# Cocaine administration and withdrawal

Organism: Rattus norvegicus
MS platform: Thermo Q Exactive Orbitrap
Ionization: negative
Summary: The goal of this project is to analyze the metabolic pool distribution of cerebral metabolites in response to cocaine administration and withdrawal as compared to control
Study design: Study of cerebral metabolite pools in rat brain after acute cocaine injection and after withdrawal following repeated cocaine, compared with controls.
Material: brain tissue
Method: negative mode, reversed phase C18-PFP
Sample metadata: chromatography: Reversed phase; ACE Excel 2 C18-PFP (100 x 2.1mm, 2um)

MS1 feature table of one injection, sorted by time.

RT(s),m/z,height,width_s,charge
276,476.3,6.9e3,3,-
277,250.8,1.1e4,23,-
277,446.3,8.2e3,4,-
277,366.2,7.9e3,7,-
277,388.2,7.2e3,9,-
277,452.2,2.2e4,5,1
277,262.2,1.4e4,2,1
277,558.0,9.5e3,3,1
277,209.1,7.3e3,3,-
277,506.1,5.5e3,11,-
277,264.2,5.5e3,6,-
278,474.3,1.2e4,6,-
278,278.2,1.1e4,2,-
278,297.2,6.1e3,3,-
278,621.5,2.8e4,2,1
278,424.3,1.1e4,4,-
278,310.4,7.0e3,2,-
278,291.2,6.4e3,4,-
279,399.0,1.2e4,2,-
279,376.4,5.7e3,5,-
279,587.0,3.6e4,2,1
279,609.4,2.0e4,3,1
279,504.8,1.1e4,2,-
279,631.2,1.1e4,2,-
279,463.4,9.8e3,2,1
279,653.1,8.8e3,3,-
279,221.1,8.7e3,2,-
279,632.4,7.1e3,3,-
279,236.2,6.3e3,2,-
279,421.2,6.1e3,4,-
279,988.4,5.6e3,2,-
280,299.2,3.2e4,2,1
280,227.2,1.3e4,2,-
280,604.5,9.6e3,3,-
280,338.3,9.5e3,3,-
280,649.4,9.3e3,3,-
280,671.4,8.7e3,2,1
280,416.4,8.1e3,3,-
280,650.4,6.8e3,3,-
280,586.2,6.7e3,2,-
280,797.5,6.3e3,2,-
280,418.3,6.1e3,4,-
280,416.9,2.9e4,2,-
280,439.2,1.8e4,2,1
280,522.8,1.0e4,2,-
280,689.3,9.6e3,2,1
280,628.3,8.6e3,5,1
280,373.2,7.6e3,3,-
280,403.3,7.3e3,2,-
280,457.2,7.0e3,2,-
280,878.2,6.9e3,5,-
281,901.5,1.2e4,3,-
281,545.2,7.3e3,5,-
281,771.3,6.4e3,3,1
281,629.5,6.4e3,4,-
281,795.3,6.3e3,3,-
281,651.2,5.8e3,3,-
281,414.4,6.6e3,2,-
281,593.2,5.8e3,4,-
282,315.2,6.9e3,5,-
282,167.0,1.1e4,21,-
283,364.2,3.8e4,2,1
283,492.2,5.7e3,5,-
283,448.0,8.8e3,2,-
284,422.3,4.0e4,2,1
284,357.2,2.4e4,4,1
284,271.2,1.3e4,2,-
284,440.7,1.0e4,5,-
284,339.3,9.8e3,2,-
284,484.7,5.5e3,6,-
284,163.0,6.3e3,2,-
285,206.9,5.8e3,6,-
285,301.1,1.1e4,2,1
285,272.8,9.7e3,14,-
285,400.9,8.0e3,9,-
285,370.5,5.8e3,8,-
287,206.6,6.1e3,1,-
287,303.1,1.8e4,2,1
287,213.2,1.8e4,2,-
287,356.2,1.6e4,2,-
287,425.2,1.4e4,2,1
288,281.2,1.0e4,4,1
288,363.0,9.3e3,2,-
288,400.4,6.6e3,4,-
288,227.1,1.7e4,2,-
288,348.1,1.6e4,2,1
288,350.1,1.1e4,2,-
288,502.3,8.2e3,3,-
288,378.7,6.2e3,9,-
289,374.3,2.7e4,2,1
289,379.4,8.4e3,3,-
289,864.0,7.5e3,4,-
289,463.9,5.9e3,1,-
289,679.3,5.5e3,3,1
289,505.9,1.5e4,2,1
289,317.2,1.3e4,2,-
289,209.1,9.8e3,2,-
289,471.3,8.1e3,2,-
289,315.2,7.8e3,2,-
289,237.1,5.6e3,3,-
290,406.3,1.5e4,2,-
290,861.5,1.0e4,2,-
290,345.5,3.0e4,2,1
290,405.3,2.0e4,2,-
290,859.6,7.9e3,3,-
290,327.2,7.9e3,3,-
290,427.3,7.4e3,3,-
290,367.6,5.8e3,5,-
291,344.5,2.2e4,2,-
291,343.4,1.6e4,2,-
291,340.5,7.8e3,2,-
291,341.4,7.0e3,3,-
292,441.2,1.2e4,2,1
292,453.3,8.6e3,2,-
292,322.2,7.6e3,1,-
292,862.5,5.6e3,8,-
292,335.1,2.9e4,3,1
292,337.3,2.6e4,2,1
293,239.2,7.7e3,2,-
293,242.3,6.7e3,3,-
293,394.3,3.0e4,2,1
293,455.4,2.8e4,2,1
293,287.2,2.5e4,2,1
293,431.4,1.1e4,2,-
293,383.2,9.5e3,2,-
293,309.2,8.5e3,2,-
293,180.2,8.3e3,2,-
293,348.3,7.7e3,3,-
293,477.5,7.4e3,2,-
294,958.8,1.3e4,4,-
294,481.1,1.2e4,2,1
294,357.4,9.5e3,2,-
294,386.4,8.8e3,2,-
294,416.3,6.7e3,2,-
294,229.1,3.0e4,2,-
294,520.3,1.1e4,2,-
294,236.2,9.6e3,2,-
294,692.9,6.1e3,5,-
294,381.2,3.8e4,2,1
294,380.2,2.3e4,2,-
294,890.5,1.1e4,2,-
294,195.2,1.1e4,3,-
295,257.2,9.8e3,2,-
295,989.9,5.9e3,4,-
295,496.5,5.8e3,2,-
295,281.2,1.4e4,2,-
295,483.2,1.1e4,3,-
295,187.1,6.6e3,3,-
296,311.3,1.8e4,5,-
296,183.1,1.7e4,2,-
296,535.5,1.4e4,3,-
296,360.1,5.9e3,3,-
297,848.2,1.8e4,2,1
297,264.5,5.7e3,4,-
297,250.2,1.4e4,2,-
297,266.3,5.7e3,4,-
297,253.2,2.0e4,2,1
297,265.2,1.7e4,2,-
298,339.3,2.3e4,2,-
298,207.0,1.3e4,3,-
298,765.6,9.6e3,2,-
298,169.1,5.6e3,19,-
298,399.2,1.8e4,2,-
298,189.0,1.1e4,8,-
298,487.2,8.0e3,6,-
298,358.2,5.6e3,2,-
299,449.3,2.4e4,2,1
299,400.4,2.0e4,2,-
299,313.3,1.6e4,5,-
299,369.1,1.0e4,2,-
299,344.2,8.6e3,5,-
299,382.2,8.4e3,3,-
299,380.1,8.2e3,2,-
299,950.6,8.1e3,6,-
299,939.3,6.8e3,4,-
299,925.5,6.7e3,2,-
299,421.3,6.5e3,3,-
299,519.2,2.2e4,2,1
299,248.3,2.2e4,3,-
299,325.3,2.0e4,2,-
299,475.3,1.7e4,2,-
299,277.1,1.5e4,2,-
299,602.3,1.3e4,3,-
299,980.4,1.1e4,3,-
299,536.4,1.1e4,3,-
299,625.2,8.7e3,3,-
299,583.4,7.4e3,3,1
299,322.3,6.5e3,3,-
299,937.1,5.7e3,7,-
299,973.6,5.6e3,1,-
299,432.3,5.6e3,4,-
299,620.1,5.5e3,3,-
300,422.3,3.9e4,2,-
300,195.2,2.5e4,2,1
300,433.3,9.5e3,7,-
300,464.3,2.3e4,3,1
300,343.3,1.9e4,3,-
300,309.3,1.0e4,7,-
300,553.2,7.1e3,4,-
301,556.9,9.6e3,2,-
301,875.3,8.0e3,2,-
301,443.3,7.2e3,3,-
301,558.2,6.8e3,3,-
301,527.3,6.3e3,5,-
301,472.4,5.9e3,3,-
301,785.3,5.9e3,7,1
301,521.3,5.6e3,14,-
301,943.4,3.2e4,2,1
301,539.0,3.1e4,2,1
301,429.3,2.6e4,2,-
301,596.9,2.0e4,2,-
301,513.0,1.7e4,3,-
301,859.5,1.7e4,2,1
301,505.1,1.5e4,2,1
301,903.2,1.4e4,2,1
301,921.2,1.4e4,2,-
301,922.3,1.3e4,1,-
301,965.5,1.2e4,4,-
301,473.0,1.2e4,2,-
301,619.2,1.1e4,3,-
301,905.2,1.0e4,3,-
301,453.3,9.5e3,2,-
301,969.5,8.9e3,4,-
301,445.3,7.7e3,3,-
301,700.3,7.5e3,1,-
301,554.4,6.4e3,5,1
301,507.3,5.7e3,12,-
301,534.3,5.5e3,7,-
301,447.2,2.7e4,2,1
301,292.2,2.2e4,3,-
301,217.2,1.7e4,2,-
301,268.2,8.2e3,6,-
301,916.3,7.3e3,2,-
301,890.3,6.4e3,3,-
301,454.3,6.1e3,8,-
301,528.5,6.1e3,7,-
301,912.0,5.5e3,6,-
302,341.4,3.2e4,2,1
302,211.2,2.9e4,2,1
302,195.0,1.5e4,2,-
302,920.4,1.3e4,2,-
302,533.3,7.5e3,3,-
302,866.9,6.7e3,3,-
302,312.3,6.2e3,9,-
302,451.3,5.8e3,7,-
302,127.1,5.7e3,2,-
302,416.3,5.5e3,3,-
302,310.2,5.5e3,2,-
302,299.0,3.4e4,2,-
302,235.2,3.1e4,3,1
302,285.2,2.6e4,2,-
302,449.2,2.2e4,2,-
302,938.2,7.7e3,4,-
303,881.7,1.6e4,3,-
303,392.8,1.5e4,2,1
303,531.3,1.3e4,2,-
303,608.5,1.2e4,2,-
303,486.6,9.6e3,3,-
303,946.7,9.1e3,5,-
303,962.3,8.4e3,6,-
303,797.2,7.4e3,2,-
303,511.3,6.3e3,6,-
303,696.3,6.2e3,4,-
303,665.4,6.1e3,2,-
303,512.4,6.0e3,6,-
303,302.3,5.6e3,3,-
303,569.0,5.5e3,3,-
303,326.5,1.4e4,2,-
303,637.2,1.2e4,2,1
303,673.2,8.0e3,5,-
303,917.4,7.7e3,10,-
303,274.0,7.4e3,2,-
303,889.0,7.3e3,5,-
303,538.4,6.9e3,4,-
303,582.3,6.1e3,8,-
303,662.7,5.7e3,4,-
304,230.2,1.3e4,2,1
304,284.3,9.4e3,3,-
304,999.1,7.2e3,2,-
304,358.1,7.2e3,5,-
304,436.5,6.7e3,3,-
304,386.4,6.3e3,4,-
304,356.2,6.3e3,3,-
304,219.2,5.8e3,4,-
304,836.6,5.5e3,4,-
304,353.2,1.4e4,4,-
304,937.6,1.3e4,5,-
304,396.1,1.0e4,2,-
304,206.3,9.8e3,2,-
304,924.7,9.4e3,3,-
304,442.5,7.9e3,3,-
304,954.2,7.8e3,6,-
304,855.8,7.0e3,3,-
304,194.1,3.7e4,2,-
304,291.3,1.9e4,6,-
304,459.3,1.1e4,2,-
304,466.4,1.1e4,3,-
304,916.5,9.8e3,3,-
304,480.3,8.8e3,6,-
304,445.0,8.7e3,5,-
304,694.3,8.2e3,4,-
304,111.1,7.6e3,4,-
304,419.1,7.6e3,7,-
304,370.4,7.2e3,7,-
304,205.2,6.6e3,6,-
304,524.5,6.5e3,3,-
304,940.9,6.5e3,4,-
304,699.9,5.9e3,2,-
304,643.2,5.7e3,7,-
304,585.3,5.7e3,3,-
305,185.1,2.4e4,11,-
305,463.0,2.1e4,2,-
305,233.1,1.3e4,3,-
305,385.4,1.3e4,2,-
305,361.2,1.1e4,3,-
305,405.2,9.1e3,3,-
305,591.4,8.8e3,2,-
305,952.1,8.4e3,6,-
305,885.7,6.0e3,4,-
305,877.6,5.8e3,2,-
305,149.1,5.8e3,3,-
305,488.4,5.6e3,10,-
305,517.1,2.0e4,2,1
305,356.6,1.2e4,5,-
305,989.3,9.1e3,6,-
305,258.1,8.6e3,1,-
305,462.3,7.1e3,2,-
305,633.2,6.6e3,5,-
305,875.2,6.5e3,3,-
305,428.3,6.4e3,2,-
305,418.3,6.4e3,16,-
305,963.5,5.6e3,4,-
306,209.2,2.1e4,3,1
306,883.2,1.4e4,3,-
306,939.9,1.2e4,4,-
306,382.5,1.1e4,3,-
306,479.3,1.1e4,2,-
306,412.3,9.9e3,3,-
306,894.1,6.7e3,5,-
306,958.2,6.6e3,4,-
306,481.3,6.1e3,7,-
306,986.1,5.6e3,4,-
306,265.2,3.3e4,2,-
306,900.5,1.0e4,3,-
306,973.9,9.7e3,5,-
306,927.8,8.6e3,4,-
306,501.3,6.5e3,9,-
306,808.4,5.9e3,3,-
307,315.3,3.0e4,2,-
307,784.7,1.0e4,2,-
307,631.3,9.2e3,3,-
307,482.6,6.9e3,5,-
307,786.9,6.4e3,3,-
307,406.3,5.9e3,7,-
307,514.4,5.9e3,3,-
307,879.6,5.8e3,4,-
307,998.1,5.7e3,3,-
307,348.4,5.6e3,2,-
307,823.6,5.5e3,6,-
307,301.1,2.1e4,3,-
307,420.9,1.5e4,3,-
307,335.3,1.2e4,3,-
307,432.2,1.0e4,2,-
307,611.3,9.9e3,2,-
307,865.6,9.8e3,3,-
307,890.0,7.9e3,4,-
307,443.1,6.6e3,5,-
307,434.7,6.3e3,3,-
307,719.6,6.0e3,5,-
308,329.3,1.9e4,3,-
308,703.1,8.4e3,3,-
308,808.9,6.5e3,2,-
308,337.2,2.4e4,2,1
308,400.3,1.2e4,4,-
308,362.3,9.5e3,5,-
308,460.3,7.6e3,8,-
308,500.3,7.2e3,5,-
308,344.5,7.2e3,3,-
308,377.2,6.4e3,3,-
308,254.4,6.2e3,6,-
308,828.7,5.7e3,4,-
308,679.3,3.0e4,2,1
308,498.4,1.9e4,4,-
308,975.2,1.8e4,4,1
308,288.2,1.5e4,2,-
308,785.0,1.4e4,2,1
308,417.3,1.2e4,2,-
308,430.1,1.1e4,2,-
308,700.8,1.0e4,5,-
308,354.2,1.0e4,2,-
308,715.5,1.0e4,4,-
308,416.4,9.4e3,4,-
308,161.0,9.4e3,2,-
308,461.4,7.9e3,5,-
308,303.2,6.5e3,4,-
308,997.1,6.4e3,3,-
308,761.5,6.2e3,6,-
308,948.8,6.0e3,3,-
309,448.4,2.5e4,2,-
309,740.5,1.9e4,2,1
